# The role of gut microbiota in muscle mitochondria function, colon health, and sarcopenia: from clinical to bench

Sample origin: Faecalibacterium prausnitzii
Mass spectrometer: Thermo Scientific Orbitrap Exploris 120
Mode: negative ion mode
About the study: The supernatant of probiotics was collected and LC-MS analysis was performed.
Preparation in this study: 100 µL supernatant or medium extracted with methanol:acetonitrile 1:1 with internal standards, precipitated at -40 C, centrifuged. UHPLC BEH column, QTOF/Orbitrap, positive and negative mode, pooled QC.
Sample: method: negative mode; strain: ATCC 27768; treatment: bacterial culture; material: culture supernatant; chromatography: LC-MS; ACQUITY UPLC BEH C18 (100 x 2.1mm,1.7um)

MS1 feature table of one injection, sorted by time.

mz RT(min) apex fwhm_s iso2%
307.0 4.12 2.1e6 3 -
256.1 4.12 1.8e6 3 -
159.0 4.12 1.2e6 6 -
324.0 4.12 7.4e5 4 -
469.1 4.12 6.1e5 3 -
717.3 4.12 4.2e5 5 -
353.1 4.12 4.0e5 4 -
567.1 4.12 3.5e5 3 -
586.2 4.12 3.1e5 5 -
487.2 4.12 3.1e5 3 -
189.1 4.12 2.7e5 3 -
649.1 4.12 2.0e5 3 -
143.0 4.12 1.7e5 3 -
358.7 4.12 1.6e5 3 -
528.2 4.12 1.5e5 3 -
481.7 4.12 1.4e5 3 -
425.7 4.12 1.4e5 4 -
487.7 4.12 1.3e5 6 -
212.1 4.12 1.2e5 5 -
486.7 4.12 1.2e5 4 -
371.2 4.14 2.5e6 3 -
215.0 4.14 2.3e6 3 -
269.0 4.14 1.3e6 2 -
259.0 4.14 1.0e6 3 -
499.2 4.14 7.9e5 3 -
592.2 4.14 6.1e5 3 -
762.4 4.14 4.7e5 5 -
287.1 4.14 4.6e5 3 -
597.1 4.14 4.5e5 2 -
587.2 4.14 4.4e5 2 -
181.0 4.14 3.7e5 3 -
647.8 4.14 2.9e5 5 -
274.1 4.14 2.3e5 3 -
137.0 4.14 2.3e5 4 -
546.2 4.14 2.2e5 2 -
718.8 4.14 2.2e5 3 -
384.2 4.14 2.1e5 3 -
481.1 4.14 1.6e5 3 -
483.7 4.14 1.5e5 3 -
127.0 4.14 1.4e5 4 -
566.3 4.15 2.1e6 3 -
502.2 4.15 1.6e6 3 -
566.8 4.15 1.1e6 3 -
433.1 4.15 6.8e5 3 -
247.0 4.15 4.7e5 3 -
319.1 4.15 4.4e5 3 -
347.1 4.15 4.1e5 3 -
457.2 4.15 3.7e5 7 -
441.2 4.15 2.9e5 3 -
765.3 4.15 2.6e5 3 -
758.3 4.15 2.4e5 3 -
433.7 4.15 2.4e5 3 -
706.3 4.15 1.7e5 4 -
390.2 4.15 1.4e5 13 -
621.8 4.15 1.2e5 4 -
647.2 4.16 9.9e5 2 -
377.1 4.16 6.9e5 3 -
381.0 4.16 6.7e5 3 -
388.1 4.16 4.5e5 3 -
426.6 4.16 3.8e5 4 -
404.1 4.16 2.9e5 4 -
458.1 4.16 2.8e5 3 -
280.1 4.16 2.7e5 3 -
331.1 4.16 2.5e5 4 -
314.1 4.16 2.5e5 3 -
498.2 4.16 2.3e5 4 -
623.2 4.16 2.1e5 3 -
261.0 4.16 2.1e5 4 -
472.2 4.16 1.9e5 3 -
348.1 4.16 1.7e5 3 -
420.2 4.16 1.7e5 3 -
415.7 4.16 1.5e5 3 -
674.2 4.16 1.4e5 2 -
424.7 4.16 1.4e5 6 -
461.2 4.17 2.1e6 3 -
233.0 4.17 1.5e6 3 -
360.1 4.17 8.4e5 4 -
79.0 4.17 8.3e5 4 -
418.1 4.17 5.5e5 3 -
415.1 4.17 5.3e5 3 -
513.1 4.17 3.6e5 3 -
469.5 4.17 3.2e5 6 -
419.1 4.17 3.1e5 4 -
632.2 4.17 3.0e5 4 -
525.2 4.17 2.9e5 3 -
409.1 4.17 2.8e5 4 -
399.1 4.17 2.7e5 3 -
349.1 4.17 2.4e5 3 -
157.0 4.17 2.2e5 3 -
697.3 4.17 2.0e5 3 -
590.2 4.17 1.7e5 4 -
365.1 4.17 1.7e5 7 -
655.8 4.17 1.3e5 5 -
478.1 4.17 1.3e5 4 -
322.0 4.18 2.8e6 4 -
306.1 4.18 1.6e6 5 -
460.2 4.18 1.3e6 3 -
263.0 4.18 1.3e6 3 -
413.2 4.18 3.5e5 3 -
292.1 4.18 2.9e5 3 -
546.2 4.18 2.4e5 3 -
663.3 4.18 2.4e5 3 -
713.3 4.18 2.1e5 3 -
558.7 4.18 1.8e5 5 -
494.1 4.18 1.7e5 3 -
784.8 4.18 1.7e5 3 -
453.2 4.18 1.6e5 5 -
802.4 4.18 1.5e5 3 -
603.3 4.18 1.3e5 4 -
333.1 4.19 2.6e6 3 -
374.1 4.19 1.7e6 3 -
847.4 4.19 4.0e5 5 -
363.7 4.19 3.6e5 3 -
440.7 4.19 2.9e5 4 -
847.9 4.19 2.9e5 4 -
437.6 4.19 2.4e5 3 -
364.1 4.19 1.7e5 3 -
867.4 4.19 1.7e5 6 -
394.6 4.19 1.4e5 3 -
801.9 4.19 1.2e5 4 -
503.7 4.20 8.3e5 3 -
446.2 4.20 7.1e5 3 -
497.1 4.20 4.9e5 3 -
827.3 4.20 4.5e5 3 -
504.2 4.20 4.2e5 5 -
446.7 4.20 3.3e5 3 -
630.2 4.20 3.2e5 3 -
589.2 4.20 3.2e5 3 -
433.7 4.20 2.4e5 3 -
562.2 4.20 2.3e5 5 -
499.7 4.20 2.1e5 4 -
681.4 4.20 1.8e5 3 -
641.2 4.20 1.5e5 4 -
582.3 4.20 1.4e5 5 -
424.2 4.20 1.4e5 3 -
638.3 4.20 1.2e5 3 -
327.6 4.21 2.4e6 3 -
629.3 4.21 4.0e5 3 -
245.0 4.21 3.3e5 4 -
229.0 4.21 2.5e5 5 -
893.4 4.21 1.9e5 3 -
677.2 4.21 1.8e5 3 -
337.1 4.21 1.4e5 9 -
480.6 4.21 1.4e5 3 -
139.0 4.21 1.1e5 5 -
274.1 4.22 1.5e6 4 -
429.1 4.22 9.2e5 3 -
431.2 4.22 4.5e5 3 -
446.6 4.22 3.6e5 3 -
489.7 4.22 2.9e5 3 -
283.1 4.22 2.8e5 5 -
609.8 4.22 2.5e5 4 -
496.2 4.22 1.9e5 7 -
366.6 4.22 1.8e5 3 -
421.7 4.22 1.6e5 5 -
627.2 4.22 1.6e5 5 -
650.3 4.22 1.5e5 5 -
478.7 4.22 1.3e5 5 -
721.2 4.22 1.3e5 3 -
232.1 4.24 1.9e6 4 -
734.3 4.24 1.6e6 3 -
544.2 4.24 1.3e6 3 -
385.2 4.24 1.2e6 3 -
300.1 4.24 1.0e6 3 -
509.7 4.24 5.2e5 3 -
271.6 4.24 3.1e5 3 -
427.2 4.24 3.0e5 3 -
189.0 4.24 3.0e5 3 -
283.3 4.24 2.7e5 9 -
610.3 4.24 2.2e5 5 -
467.1 4.24 1.7e5 3 -
675.1 4.24 1.3e5 3 -
749.3 4.24 1.2e5 5 -
392.7 4.25 1.4e6 3 -
317.1 4.25 1.2e6 3 -
598.3 4.25 9.0e5 3 -
417.2 4.25 8.9e5 3 -
230.1 4.25 8.6e5 4 -
548.2 4.25 6.4e5 3 -
303.1 4.25 6.1e5 3 -
596.3 4.25 5.5e5 3 -
393.2 4.25 5.5e5 3 -
786.4 4.25 4.7e5 3 -
305.1 4.25 4.1e5 3 -
596.8 4.25 3.9e5 3 -
298.1 4.25 3.9e5 3 -
395.1 4.25 3.8e5 5 13
249.0 4.25 3.3e5 4 -
667.3 4.25 3.1e5 3 -
384.2 4.25 2.7e5 3 -
501.2 4.25 2.4e5 5 -
416.7 4.25 2.1e5 3 -
417.7 4.25 2.0e5 3 -
315.1 4.25 1.9e5 3 -
455.2 4.25 1.2e5 3 -
500.6 4.25 1.2e5 3 -
513.2 4.25 1.2e5 3 -
490.2 4.26 1.1e6 3 -
404.1 4.26 9.8e5 3 -
280.1 4.26 7.5e5 3 -
